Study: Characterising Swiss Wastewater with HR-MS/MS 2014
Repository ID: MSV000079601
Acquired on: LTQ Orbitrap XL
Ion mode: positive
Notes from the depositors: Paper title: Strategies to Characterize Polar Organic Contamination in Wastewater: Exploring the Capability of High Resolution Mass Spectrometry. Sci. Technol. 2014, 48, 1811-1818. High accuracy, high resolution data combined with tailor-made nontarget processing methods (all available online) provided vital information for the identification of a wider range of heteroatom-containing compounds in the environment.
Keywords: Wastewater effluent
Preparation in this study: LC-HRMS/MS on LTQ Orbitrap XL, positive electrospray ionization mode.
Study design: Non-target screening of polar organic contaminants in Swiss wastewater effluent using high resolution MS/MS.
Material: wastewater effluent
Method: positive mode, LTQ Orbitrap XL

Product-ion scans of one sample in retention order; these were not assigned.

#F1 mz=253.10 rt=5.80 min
# Mass, height
165.0911, 1
177.1275, 2
180.0806, 100
181.0886, 5
182.0962, 33
208.0750, 2
210.0912, 49
235.1685, 1
236.0703, 3

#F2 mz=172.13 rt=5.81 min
# Mass, height
72.0240, 5
88.9690, 10
90.0041, 17
97.8982, 7
111.9269, 4
114.0269, 5
126.1102, 9
127.9485, 16
129.1351, 6
139.8692, 100
140.9534, 4
143.1460, 6
153.9939, 50
155.1248, 39

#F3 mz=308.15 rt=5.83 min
# Mass, height
165.8561, 8
176.9689, 16
218.0789, 37
222.1657, 6
245.8856, 8
248.0180, 9
262.0547, 88
264.1125, 13
272.0682, 6
272.7472, 7
275.9874, 12
279.9270, 20
290.0139, 100
290.9277, 31

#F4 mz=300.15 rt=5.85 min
# Mass, height
126.9450, 20
147.9109, 7
172.0502, 17
210.9822, 9
240.1093, 10
242.0350, 6
254.0763, 21
264.9455, 16
267.7998, 11
270.8877, 8
272.0112, 17
281.9889, 100
283.0174, 61
285.1942, 10

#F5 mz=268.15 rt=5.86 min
# Mass, height
115.8664, 6
159.0671, 3
190.9588, 7
207.9852, 36
221.9259, 12
224.9807, 8
226.0269, 6
231.9977, 7
233.0291, 13
236.0280, 16
239.1313, 5
240.0255, 5
250.0820, 100
250.9176, 49

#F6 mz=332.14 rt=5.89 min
# Mass, height
229.8967, 12
232.0339, 11
246.9036, 13
257.0207, 11
270.1112, 39
270.9881, 27
272.0734, 67
274.0446, 13
286.1354, 12
288.0063, 15
290.0466, 10
301.1188, 23
314.0884, 100
314.8846, 12

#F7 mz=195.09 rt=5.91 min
# Mass, height
89.0387, 21
107.0116, 10
132.9223, 29
135.0036, 15
137.9079, 55
138.9486, 8
148.8214, 25
151.0828, 20
152.8249, 32
159.1360, 7
164.9768, 6
167.0607, 29
176.9473, 100
177.9182, 9

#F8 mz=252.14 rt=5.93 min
# Mass, height
116.9838, 1
117.8807, 2
158.9799, 3
175.9785, 3
177.9144, 1
188.8523, 18
191.9995, 2
206.0058, 4
206.9881, 3
216.0688, 7
216.7484, 35
223.9680, 2
233.9406, 28
234.7915, 100

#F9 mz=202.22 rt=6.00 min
# Mass, height
70.8812, 15
71.9031, 65
84.0109, 1
87.9474, 3
89.9126, 100
141.9724, 98
145.1568, 1
155.9774, 3
158.0145, 14
174.1029, 4
184.0860, 7

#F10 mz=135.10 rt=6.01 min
# Mass, height
58.9561, 12
70.9676, 7
79.0000, 5
79.9952, 15
86.8769, 6
92.9550, 26
107.0091, 100
117.0196, 14

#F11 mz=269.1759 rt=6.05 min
# Mass, height
158.0784, 8
209.9662, 11
213.0135, 12
213.9028, 3
214.8489, 3
224.9995, 15
226.1158, 4
226.9765, 4
228.9588, 3
234.9309, 10
238.9886, 4
243.0523, 11
252.9717, 100
253.9566, 32

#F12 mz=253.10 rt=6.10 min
# Mass, height
175.0576, 3
176.9035, 15
188.9710, 4
192.9563, 3
197.0418, 3
199.0294, 2
204.9901, 8
206.9792, 4
207.9648, 4
209.9532, 59
217.0572, 12
224.8821, 2
235.0043, 100
235.8703, 89

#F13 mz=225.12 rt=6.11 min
# Mass, height
110.9358, 5
124.9891, 7
135.9910, 6
147.0355, 4
161.1115, 5
165.0576, 9
178.9741, 31
180.9944, 47
181.9255, 71
182.9737, 6
188.9168, 6
193.1055, 4
196.9154, 9
206.9888, 100

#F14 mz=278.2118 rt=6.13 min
# Mass, height
185.9262, 3
210.0117, 3
217.0033, 5
218.1285, 8
232.0631, 15
234.0310, 7
235.0266, 17
236.2021, 3
242.2406, 4
249.9030, 23
250.9296, 3
259.9986, 100
261.1145, 12
263.0106, 3

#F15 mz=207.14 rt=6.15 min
# Mass, height
116.8948, 16
130.9713, 14
132.9926, 14
145.0978, 15
147.0217, 26
149.0694, 19
150.9522, 34
160.8800, 62
162.9074, 11
164.9808, 35
174.8880, 27
175.9190, 31
178.9580, 23
188.9585, 100

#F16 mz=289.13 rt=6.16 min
# Mass, height
199.1038, 7
204.0765, 6
224.9953, 12
226.9047, 6
228.9766, 55
230.9142, 42
232.9978, 5
242.9842, 36
244.0789, 5
245.0739, 13
253.0339, 13
256.9103, 15
260.8825, 29
271.0837, 100

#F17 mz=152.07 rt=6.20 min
# Mass, height
82.0000, 4
96.0000, 3
103.8865, 22
105.9578, 50
106.8674, 54
107.9481, 7
110.9537, 7
119.0000, 2
119.9364, 90
121.9161, 9
133.9549, 82
134.9686, 100

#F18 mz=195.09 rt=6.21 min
# Mass, height
88.9041, 10
106.9088, 6
120.8808, 5
132.9394, 14
135.0745, 20
138.0057, 28
148.9430, 20
151.1567, 6
152.9401, 13
153.9804, 5
162.9091, 100
167.0555, 24
176.9619, 97
179.9151, 5

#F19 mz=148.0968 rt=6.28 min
# Mass, height
78.9901, 24
93.9572, 3
105.1153, 3
106.0256, 1
106.9044, 100
107.9651, 8
119.0304, 1
119.8982, 5
122.0403, 3
131.9182, 7
132.9041, 53

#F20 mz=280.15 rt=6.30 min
# Mass, height
194.8563, 17
206.0079, 17
219.9369, 11
234.0674, 36
235.0827, 10
235.9981, 13
238.0029, 9
247.9936, 9
250.1470, 16
251.0303, 52
252.0981, 17
262.0170, 100
263.0686, 71
265.1333, 12

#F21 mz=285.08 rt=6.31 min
# Mass, height
196.8229, 6
200.0738, 12
213.0070, 6
215.0224, 9
225.0423, 22
229.0682, 7
238.9400, 30
241.0238, 13
241.9803, 13
242.9865, 19
253.1539, 6
257.0125, 37
267.0636, 100
269.9507, 7

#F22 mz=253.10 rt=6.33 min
# Mass, height
174.9296, 2
176.9042, 6
189.0534, 2
193.0598, 3
196.8542, 3
205.0687, 4
206.9222, 5
207.9624, 13
208.9450, 3
209.9433, 100
216.9977, 14
225.0336, 3
234.9689, 57
235.9478, 21

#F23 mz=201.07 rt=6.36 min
# Mass, height
93.8590, 22
94.8750, 7
110.9292, 12
122.9738, 43
128.8931, 9
130.8270, 12
137.0286, 100
140.9946, 13
145.0531, 32
154.9966, 19
156.9321, 14
158.9853, 43
173.0339, 89
182.9109, 77

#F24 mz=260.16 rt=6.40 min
# Mass, height
97.8931, 19
115.9785, 61
132.0098, 5
140.9646, 6
154.9638, 8
156.9372, 32
182.9549, 100
200.0351, 5
213.9753, 6
218.0067, 23
225.0636, 7
231.8898, 9
241.9587, 32
242.9379, 24

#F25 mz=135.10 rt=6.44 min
# Mass, height
78.8970, 11
93.0401, 13
98.9167, 3
106.9837, 100

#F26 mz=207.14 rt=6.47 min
# Mass, height
72.8873, 7
88.8764, 37
131.1088, 8
132.8941, 63
144.8680, 31
146.8578, 20
149.1393, 13
150.9544, 100
160.9276, 40
163.0335, 9
164.9911, 15
175.0840, 12
179.0638, 16
188.9276, 83

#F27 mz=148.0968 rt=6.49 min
# Mass, height
78.9853, 25
80.9964, 3
94.0250, 2
105.1203, 10
106.9459, 100
107.9203, 4
119.9837, 4
121.9620, 20
122.9549, 19
132.0690, 26
132.8259, 37

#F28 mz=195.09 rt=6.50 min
# Mass, height
88.9331, 20
107.0043, 7
133.0060, 18
135.0188, 18
137.8714, 75
139.0414, 5
148.9054, 16
151.0050, 22
152.9611, 15
162.9404, 51
164.9549, 5
167.0054, 40
177.0074, 100
179.9625, 49

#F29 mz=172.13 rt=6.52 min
# Mass, height
90.0404, 16
98.8617, 6
109.8939, 5
124.0104, 10
126.0617, 15
126.9444, 12
127.9536, 50
130.0974, 9
136.8333, 3
143.8822, 5
145.0190, 10
153.9981, 100
155.0148, 58
157.0732, 11

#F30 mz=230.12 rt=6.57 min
# Mass, height
98.0080, 7
120.9225, 9
144.9501, 12
146.8314, 100
170.1101, 5
170.9895, 3
174.1041, 6
184.0381, 4
187.0310, 6
187.9517, 28
201.9597, 20
203.0230, 17
211.9966, 41
212.9798, 10
